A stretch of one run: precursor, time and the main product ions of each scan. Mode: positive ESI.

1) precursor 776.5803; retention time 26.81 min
m/e,RA %
608.5090,4
594.4320,5
572.5720,3
496.4240,3
391.3411,3
388.3321,7
387.3220,9
361.2100,3
355.0880,5
186.0100,5
185.0950,29
184.0551,100
146.9940,4
124.9870,4
104.0511,3
91.0710,4
86.1040,5
83.1150,4

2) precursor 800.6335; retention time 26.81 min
m/e,RA %
198.1010,100
196.0530,2
186.0410,3
185.0421,8
184.0650,66
139.0091,3
86.0861,11

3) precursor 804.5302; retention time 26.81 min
m/e,RA %
620.5240,8
534.5480,5
518.2460,5
505.3441,8
446.2050,6
413.2460,6
401.3040,6
249.9450,5
218.1581,6
200.1290,17
199.0641,5
198.0520,43
185.0251,15
184.0410,100
133.0790,4
102.0470,5
100.1060,9
86.1200,13

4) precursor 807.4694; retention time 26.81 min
m/e,RA %
749.5700,39
625.6010,100
603.6350,35
465.3110,5
184.0611,32
146.9610,50
86.1230,19
81.0751,3
71.0790,2

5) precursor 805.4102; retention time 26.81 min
m/e,RA %
745.2800,2
663.4920,32
621.4750,13
607.4470,72
551.3461,100
495.3370,94
439.1281,9
184.1070,25
142.0910,10
88.1250,4
86.1220,5

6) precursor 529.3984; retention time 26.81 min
m/e,RA %
512.9830,2
512.6591,6
512.2560,17
482.0340,3
453.2000,4
418.3110,3
369.1570,17
253.2221,2
227.1610,3
184.9760,18
184.0470,100
146.8100,3
120.9311,4
105.1200,15
103.9940,70
102.9561,5
86.0800,10
85.0440,2

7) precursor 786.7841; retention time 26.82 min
m/e,RA %
524.4710,56
520.3441,7
506.3990,37
502.4240,36
185.9000,11
128.0940,48
125.9840,55
125.1120,26
107.0980,24
105.8510,25
105.0060,17
102.0260,8
100.0660,99
99.0930,88
92.0090,7
87.9970,100
87.0110,81
85.9380,15

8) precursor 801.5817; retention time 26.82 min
m/e,RA %
629.2470,4
619.6970,5
530.9531,5
506.3000,6
504.3030,6
503.2081,6
502.3701,5
498.2130,5
413.1200,7
390.2980,4
358.7860,6
200.0771,9
199.2240,18
198.0430,72
185.0321,11
184.1080,100
125.0190,5
104.0150,7

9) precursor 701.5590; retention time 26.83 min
m/e,RA %
561.5620,38
339.2591,2
338.3820,5
306.2050,2
299.1060,2
184.9560,14
184.0381,100
133.0660,2
86.0171,4
84.9760,4

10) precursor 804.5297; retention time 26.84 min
m/e,RA %
745.6480,6
663.4891,34
621.5460,22
607.4581,68
551.3690,100
495.2580,94
439.1990,13
185.1090,4
183.9771,39
146.9900,4
142.0970,12
87.9830,2
86.0610,6

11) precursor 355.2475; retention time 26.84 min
m/e,RA %
337.3660,3
285.0251,100
277.1890,6
268.9700,18
267.1450,12
249.1801,10
231.1170,4
220.9211,4
178.9740,3
165.0370,6
149.0810,4
147.1020,4
108.9240,3
87.1221,3
74.9030,5
73.0270,57
68.9230,3
56.9211,15

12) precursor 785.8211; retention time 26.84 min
m/e,RA %
604.6330,5
525.4110,8
524.4080,5
507.4660,4
506.4420,2
503.3890,4
502.3700,2
185.9700,6
183.8370,100
183.2350,33
128.0280,6
126.9680,4
107.0260,4
106.0490,2
100.0400,12
89.9470,3
88.0480,8
87.1070,8

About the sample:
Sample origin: Homo sapiens
Mass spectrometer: Orbitrap Eclipse
Material: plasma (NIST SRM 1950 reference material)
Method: MS/MS in quadrupole linear ion trap
Title: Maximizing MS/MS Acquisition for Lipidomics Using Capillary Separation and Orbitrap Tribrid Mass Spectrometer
